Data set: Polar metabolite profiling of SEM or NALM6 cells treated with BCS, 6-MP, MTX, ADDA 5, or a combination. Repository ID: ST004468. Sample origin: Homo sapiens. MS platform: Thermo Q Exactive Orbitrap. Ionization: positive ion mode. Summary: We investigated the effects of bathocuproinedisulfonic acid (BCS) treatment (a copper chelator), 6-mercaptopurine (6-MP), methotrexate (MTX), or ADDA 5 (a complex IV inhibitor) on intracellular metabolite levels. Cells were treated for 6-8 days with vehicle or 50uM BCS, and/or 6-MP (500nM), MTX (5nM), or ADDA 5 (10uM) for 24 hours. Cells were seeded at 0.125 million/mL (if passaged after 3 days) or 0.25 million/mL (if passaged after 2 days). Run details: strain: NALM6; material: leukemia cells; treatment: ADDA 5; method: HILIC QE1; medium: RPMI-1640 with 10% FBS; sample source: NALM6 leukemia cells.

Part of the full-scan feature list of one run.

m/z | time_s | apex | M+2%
780.552 | 113 | 2.9e6 | -
796.618 | 113 | 2.8e6 | 26
756.552 | 113 | 2.7e6 | -
766.572 | 113 | 2.6e6 | -
567.251 | 113 | 2.5e6 | -
724.526 | 113 | 2.5e6 | 17
830.567 | 113 | 2.2e6 | -
720.586 | 113 | 2.2e6 | 10
836.613 | 113 | 2.1e6 | -
792.588 | 113 | 2.1e6 | -
772.582 | 113 | 2.0e6 | -
856.582 | 113 | 2.0e6 | -
766.536 | 113 | 1.9e6 | -
716.557 | 113 | 1.8e6 | -
854.568 | 113 | 1.7e6 | -
744.552 | 113 | 1.7e6 | -
752.557 | 113 | 1.6e6 | 24
774.598 | 113 | 1.6e6 | -
704.523 | 113 | 1.4e6 | -
772.619 | 113 | 1.3e6 | -
858.597 | 113 | 1.2e6 | -
718.537 | 113 | 1.1e6 | -
460.203 | 113 | 1.1e6 | -
384.771 | 113 | 1.1e6 | -
748.525 | 113 | 1.0e6 | -
81.394 | 113 | 1.0e6 | -
87.399 | 113 | 9.5e5 | -
774.634 | 113 | 9.4e5 | -
740.521 | 113 | 9.2e5 | -
820.619 | 113 | 8.9e5 | -
84.620 | 113 | 8.8e5 | -
754.536 | 113 | 7.5e5 | -
466.174 | 113 | 7.5e5 | -
81.393 | 113 | 7.4e5 | -
794.566 | 113 | 7.0e5 | -
84.285 | 113 | 6.7e5 | -
87.398 | 113 | 6.6e5 | -
442.036 | 114 | 4.2e6 | -
474.008 | 114 | 3.9e6 | 15
446.992 | 114 | 2.2e6 | -
184.073 | 114 | 1.5e6 | -
311.184 | 116 | 4.7e6 | -
870.994 | 116 | 1.4e6 | -
239.127 | 116 | 1.1e6 | -
84.507 | 116 | 1.1e6 | -
462.966 | 116 | 9.3e5 | -
399.250 | 117 | 7.5e5 | -
356.242 | 117 | 6.8e5 | -
125.090 | 121 | 1.4e7 | -
125.084 | 121 | 2.1e6 | -
124.082 | 121 | 1.4e6 | -
124.091 | 121 | 1.3e6 | -
393.285 | 122 | 2.1e7 | 2
376.258 | 122 | 1.2e7 | 3
449.347 | 122 | 9.9e6 | 4
149.059 | 122 | 8.1e6 | -
176.070 | 122 | 6.5e6 | -
421.316 | 122 | 4.8e6 | -
434.312 | 122 | 4.5e6 | -
264.078 | 122 | 3.2e6 | 39
171.137 | 122 | 1.9e6 | -
338.341 | 122 | 1.6e6 | -
327.007 | 122 | 9.9e5 | -
352.320 | 122 | 8.5e5 | -
329.004 | 122 | 7.5e5 | -
532.083 | 122 | 7.0e5 | -
226.179 | 124 | 2.1e7 | -
335.105 | 124 | 1.3e7 | 5
244.190 | 124 | 1.2e7 | -
160.042 | 124 | 1.1e7 | 4
703.573 | 124 | 9.6e6 | 10
380.163 | 124 | 4.3e6 | -
357.087 | 124 | 2.2e6 | -
289.248 | 124 | 1.8e6 | -
315.122 | 124 | 1.7e6 | -
198.185 | 124 | 1.7e6 | -
243.182 | 124 | 1.7e6 | -
701.557 | 124 | 1.6e6 | -
332.148 | 124 | 1.5e6 | -
360.180 | 124 | 1.4e6 | -
163.075 | 124 | 1.4e6 | -
393.158 | 124 | 1.3e6 | -
180.174 | 124 | 1.2e6 | -
302.243 | 124 | 1.1e6 | -
114.037 | 124 | 1.1e6 | -
606.486 | 124 | 1.0e6 | -
502.292 | 124 | 1.0e6 | -
745.526 | 124 | 1.0e6 | -
813.682 | 124 | 9.8e5 | -
118.065 | 124 | 8.8e5 | -
309.126 | 124 | 8.7e5 | -
209.153 | 124 | 7.9e5 | -
373.060 | 124 | 7.8e5 | -
609.506 | 124 | 7.5e5 | -
250.062 | 124 | 6.9e5 | -
524.370 | 125 | 5.6e6 | -
228.195 | 125 | 4.5e6 | -
496.339 | 125 | 4.1e6 | -
459.067 | 125 | 3.9e6 | 6
370.254 | 125 | 3.4e6 | -
522.354 | 125 | 3.3e6 | -
309.226 | 125 | 1.9e6 | -
544.339 | 125 | 1.4e6 | -
266.172 | 125 | 1.3e6 | -
494.323 | 125 | 1.0e6 | -
546.354 | 125 | 7.2e5 | -
370.242 | 127 | 1.6e6 | -
230.174 | 127 | 1.2e6 | -
295.211 | 127 | 1.1e6 | -
192.138 | 127 | 9.3e5 | -
242.174 | 127 | 7.8e5 | -
370.273 | 129 | 7.0e8 | 4
251.185 | 129 | 4.8e6 | -
280.136 | 129 | 3.9e6 | -
212.164 | 129 | 3.8e6 | -
296.131 | 129 | 2.4e6 | -
384.252 | 129 | 1.6e6 | -
608.503 | 129 | 1.4e6 | -
348.065 | 129 | 1.3e6 | -
476.306 | 129 | 1.2e6 | -
634.518 | 129 | 1.0e6 | -
214.180 | 129 | 1.0e6 | -
445.050 | 129 | 9.0e5 | -
146.096 | 129 | 8.9e5 | -
92.567 | 129 | 7.4e5 | -
520.332 | 129 | 7.3e5 | -
190.122 | 129 | 7.1e5 | -
236.047 | 129 | 6.9e5 | -
386.268 | 130 | 5.8e6 | -
388.254 | 130 | 1.9e6 | -
370.305 | 130 | 1.7e6 | -
432.279 | 130 | 1.7e6 | -
343.295 | 130 | 1.4e6 | -
237.169 | 130 | 1.4e6 | -
370.311 | 130 | 9.7e5 | -
216.195 | 130 | 8.8e5 | -
198.148 | 132 | 1.1e6 | -
344.227 | 133 | 3.2e6 | -
222.031 | 133 | 1.6e6 | -
453.343 | 133 | 1.4e6 | -
193.143 | 133 | 1.0e6 | -
336.064 | 133 | 6.8e5 | -
368.258 | 135 | 1.2e7 | -
239.066 | 135 | 6.6e6 | -
300.201 | 135 | 3.8e6 | 9
283.174 | 135 | 3.1e6 | -
402.263 | 135 | 1.6e6 | -
431.036 | 135 | 1.1e6 | -
327.200 | 135 | 7.1e5 | -
369.350 | 135 | 6.9e5 | -
239.148 | 137 | 5.5e6 | -
125.084 | 137 | 1.5e6 | -
123.079 | 137 | 1.3e6 | -
256.175 | 137 | 1.1e6 | -
124.082 | 137 | 7.6e5 | -
122.096 | 141 | 1.2e6 | -
167.081 | 143 | 4.1e6 | -
358.367 | 143 | 7.7e5 | -
404.279 | 143 | 7.2e5 | -
192.159 | 145 | 9.9e6 | -
118.086 | 145 | 2.3e6 | -
253.104 | 145 | 1.9e6 | -
366.075 | 145 | 1.6e6 | -
102.127 | 145 | 1.4e6 | -
196.096 | 145 | 9.1e5 | -
294.053 | 146 | 1.7e6 | -
195.122 | 148 | 8.2e6 | -
137.071 | 148 | 1.4e6 | -
114.091 | 151 | 2.1e6 | -
167.081 | 153 | 2.8e7 | 1
149.071 | 153 | 2.7e6 | -
121.076 | 153 | 1.1e6 | -
212.055 | 154 | 2.6e6 | -
118.086 | 154 | 2.5e6 | -
417.020 | 154 | 1.8e6 | 9
208.133 | 154 | 1.1e6 | -
125.084 | 154 | 1.0e6 | -
125.071 | 156 | 1.7e6 | -
169.097 | 156 | 8.5e5 | -
181.026 | 158 | 1.5e6 | -
138.091 | 159 | 6.9e5 | -
151.096 | 161 | 2.4e6 | 3
298.096 | 162 | 4.2e6 | 5
118.086 | 162 | 1.9e6 | -
99.079 | 162 | 1.8e6 | -
100.063 | 162 | 1.6e6 | -
355.004 | 164 | 3.4e6 | 10
197.092 | 164 | 7.0e5 | -
124.087 | 167 | 2.2e8 | -
98.071 | 167 | 1.2e7 | -
125.084 | 167 | 2.2e6 | -
95.060 | 167 | 1.1e6 | -
155.081 | 169 | 5.0e6 | -
79.021 | 169 | 3.5e6 | -
498.879 | 172 | 7.7e5 | 19
335.105 | 174 | 3.9e6 | 5
171.112 | 174 | 6.7e5 | -
466.906 | 175 | 4.5e6 | 19
125.084 | 175 | 9.0e5 | -
79.021 | 177 | 8.4e7 | 5
123.055 | 177 | 5.3e6 | -
878.876 | 177 | 1.5e6 | 31
482.904 | 177 | 1.3e6 | 21
80.020 | 177 | 7.4e5 | -
120.047 | 177 | 7.3e5 | -
157.035 | 177 | 7.2e5 | -
450.932 | 178 | 8.8e6 | 12
477.949 | 178 | 5.0e6 | 18
313.102 | 180 | 1.9e6 | -
125.084 | 180 | 1.8e6 | -
124.091 | 180 | 1.3e6 | -
873.920 | 180 | 1.2e6 | -
192.086 | 180 | 1.0e6 | -
124.082 | 180 | 9.8e5 | -
85.039 | 180 | 9.1e5 | -
125.090 | 182 | 1.2e7 | -
232.154 | 183 | 2.3e6 | -
83.060 | 183 | 1.8e6 | -
353.116 | 183 | 1.3e6 | -
123.079 | 183 | 1.1e6 | -
257.076 | 188 | 9.6e6 | -
240.086 | 188 | 8.5e5 | -
142.049 | 188 | 7.9e5 | -
445.977 | 190 | 7.0e7 | 12
185.092 | 190 | 2.2e7 | -
220.117 | 190 | 4.6e6 | -
410.940 | 190 | 1.4e6 | -
149.071 | 191 | 1.6e6 | -
258.079 | 194 | 9.6e5 | -
125.090 | 196 | 6.2e6 | -
142.050 | 198 | 4.4e6 | -
170.081 | 198 | 3.8e6 | -
125.084 | 198 | 1.7e6 | -
124.091 | 199 | 1.1e6 | -
152.070 | 199 | 8.3e5 | -
123.079 | 201 | 1.3e6 | -
166.097 | 201 | 1.3e6 | -
95.060 | 201 | 1.3e6 | -
115.039 | 202 | 8.7e5 | -
113.071 | 204 | 4.2e7 | -
343.113 | 206 | 3.2e6 | -
814.932 | 206 | 2.4e6 | -
215.102 | 206 | 2.2e6 | -
174.076 | 206 | 7.0e5 | -
168.065 | 207 | 1.2e6 | -
131.034 | 207 | 8.1e5 | -
304.299 | 212 | 1.8e6 | -
180.086 | 213 | 3.6e6 | -
301.102 | 213 | 1.3e6 | -
129.104 | 213 | 8.5e5 | -
232.081 | 215 | 8.9e5 | -
124.083 | 215 | 8.6e5 | -
172.060 | 215 | 8.0e5 | -
176.113 | 217 | 3.2e6 | -
136.061 | 221 | 3.0e7 | -
125.090 | 225 | 1.3e7 | -
125.084 | 225 | 1.8e6 | -
281.099 | 225 | 6.6e5 | -
98.071 | 226 | 7.9e6 | -
136.061 | 228 | 4.3e7 | -
129.104 | 228 | 6.9e6 | -
143.081 | 228 | 3.0e6 | -
126.100 | 228 | 8.4e5 | -
176.113 | 229 | 1.6e7 | -
125.090 | 229 | 9.1e6 | -
166.086 | 229 | 7.3e6 | -
172.106 | 229 | 1.5e6 | -
175.110 | 229 | 1.4e6 | -
137.058 | 229 | 8.3e5 | -
124.082 | 231 | 1.3e6 | -
120.080 | 233 | 5.9e6 | -
176.113 | 236 | 1.5e7 | -
117.085 | 236 | 4.7e6 | 2
289.055 | 239 | 4.9e6 | 2
125.084 | 242 | 1.5e6 | -
124.082 | 244 | 1.0e6 | -
195.076 | 244 | 8.5e5 | -
241.027 | 245 | 5.0e6 | -
123.079 | 245 | 1.4e6 | -
124.091 | 245 | 1.2e6 | -
254.124 | 245 | 1.1e6 | -
201.086 | 245 | 1.1e6 | -
278.086 | 245 | 8.1e5 | -
139.119 | 245 | 7.1e5 | -
132.101 | 248 | 2.8e6 | -
125.071 | 248 | 9.4e5 | -
124.083 | 248 | 8.8e5 | -
86.096 | 250 | 1.3e6 | -
120.065 | 253 | 1.2e6 | -
148.060 | 256 | 3.4e6 | -
186.076 | 261 | 3.0e6 | -
168.065 | 261 | 9.5e5 | -
173.092 | 268 | 3.6e6 | -
414.005 | 269 | 6.3e7 | 8
139.119 | 269 | 9.4e6 | -
809.977 | 269 | 7.8e6 | 22
86.096 | 269 | 3.3e6 | -
378.968 | 269 | 1.1e6 | -
202.070 | 269 | 7.7e5 | -
125.084 | 272 | 1.4e6 | -
98.071 | 274 | 4.9e6 | -
100.063 | 274 | 1.3e6 | -
132.102 | 279 | 1.2e7 | -
255.043 | 285 | 4.2e6 | -
438.059 | 285 | 1.4e6 | -
124.091 | 285 | 8.3e5 | -
398.977 | 285 | 7.5e5 | -
345.086 | 285 | 6.8e5 | -
415.097 | 285 | 6.7e5 | -
124.087 | 287 | 1.8e8 | -
132.102 | 287 | 1.5e7 | -
139.119 | 287 | 1.2e7 | -
86.096 | 287 | 5.1e6 | -
158.044 | 287 | 4.0e6 | -
127.061 | 287 | 3.9e6 | -
337.030 | 287 | 3.8e6 | 9
92.110 | 287 | 2.8e6 | -
125.084 | 287 | 1.8e6 | -
168.011 | 287 | 1.6e6 | -
364.989 | 287 | 1.5e6 | -
123.079 | 287 | 1.2e6 | -
336.022 | 287 | 1.2e6 | -
85.039 | 287 | 7.7e5 | -
351.010 | 287 | 7.6e5 | -
319.020 | 287 | 7.1e5 | -
192.086 | 288 | 7.4e5 | -
156.072 | 290 | 2.2e6 | -
118.086 | 291 | 9.2e6 | -
418.960 | 291 | 2.7e6 | 9
245.065 | 291 | 1.4e6 | -
231.097 | 291 | 9.6e5 | -
158.044 | 293 | 7.9e6 | -
263.076 | 293 | 2.6e6 | -
88.075 | 293 | 1.7e6 | -
112.050 | 295 | 2.4e6 | -
140.034 | 295 | 7.9e5 | -
124.092 | 295 | 7.5e5 | -
127.061 | 296 | 1.8e7 | -
275.123 | 296 | 1.4e6 | -
250.092 | 296 | 9.5e5 | -
109.063 | 296 | 8.3e5 | -
99.079 | 298 | 1.1e6 | -
100.063 | 298 | 8.3e5 | -
156.072 | 299 | 1.5e7 | -
150.058 | 299 | 6.1e6 | -
196.060 | 299 | 1.5e6 | -
133.031 | 299 | 1.1e6 | -
155.068 | 299 | 7.2e5 | -
138.048 | 301 | 5.9e6 | -
188.070 | 301 | 2.0e6 | -
205.097 | 301 | 1.3e6 | -
216.134 | 301 | 7.8e5 | -
199.107 | 303 | 1.3e6 | -
98.071 | 304 | 8.9e6 | -
125.084 | 304 | 1.0e6 | -
203.102 | 307 | 1.2e6 | -
216.086 | 309 | 3.5e6 | -
113.023 | 309 | 1.4e6 | -
319.065 | 314 | 1.1e6 | -
836.914 | 314 | 9.0e5 | -
160.060 | 315 | 1.2e6 | -
141.065 | 324 | 3.0e6 | -
159.076 | 327 | 1.6e6 | -
102.055 | 328 | 4.5e6 | -
152.056 | 328 | 1.8e6 | -
142.050 | 328 | 9.0e5 | -
130.159 | 328 | 8.3e5 | -
90.055 | 330 | 1.2e6 | -
192.050 | 333 | 1.1e6 | -
152.056 | 335 | 4.5e6 | -
158.154 | 335 | 3.6e6 | -
233.076 | 335 | 1.8e6 | -
182.190 | 335 | 1.4e6 | -
171.112 | 335 | 6.8e5 | -
174.039 | 336 | 7.5e5 | -
116.070 | 341 | 3.1e6 | -
124.099 | 341 | 3.1e6 | -
77.091 | 344 | 1.1e6 | -
122.084 | 346 | 2.3e6 | -
125.084 | 346 | 9.2e5 | -
124.083 | 346 | 7.8e5 | -
124.099 | 349 | 2.1e6 | -
178.122 | 351 | 2.0e6 | -
241.154 | 351 | 8.9e5 | -
116.070 | 354 | 5.0e7 | 1
122.084 | 354 | 6.7e6 | -
70.065 | 354 | 1.0e6 | -
158.154 | 359 | 7.4e6 | -
117.074 | 359 | 2.7e6 | -
181.028 | 362 | 6.6e5 | -
165.051 | 364 | 1.0e6 | -
197.000 | 364 | 9.5e5 | 34
518.256 | 364 | 7.0e5 | -
120.065 | 367 | 5.9e6 | -
117.074 | 367 | 2.7e6 | -
282.083 | 369 | 8.1e6 | -
157.060 | 369 | 2.8e6 | -
258.060 | 369 | 1.4e6 | -
306.081 | 369 | 1.2e6 | -
139.050 | 369 | 1.1e6 | -
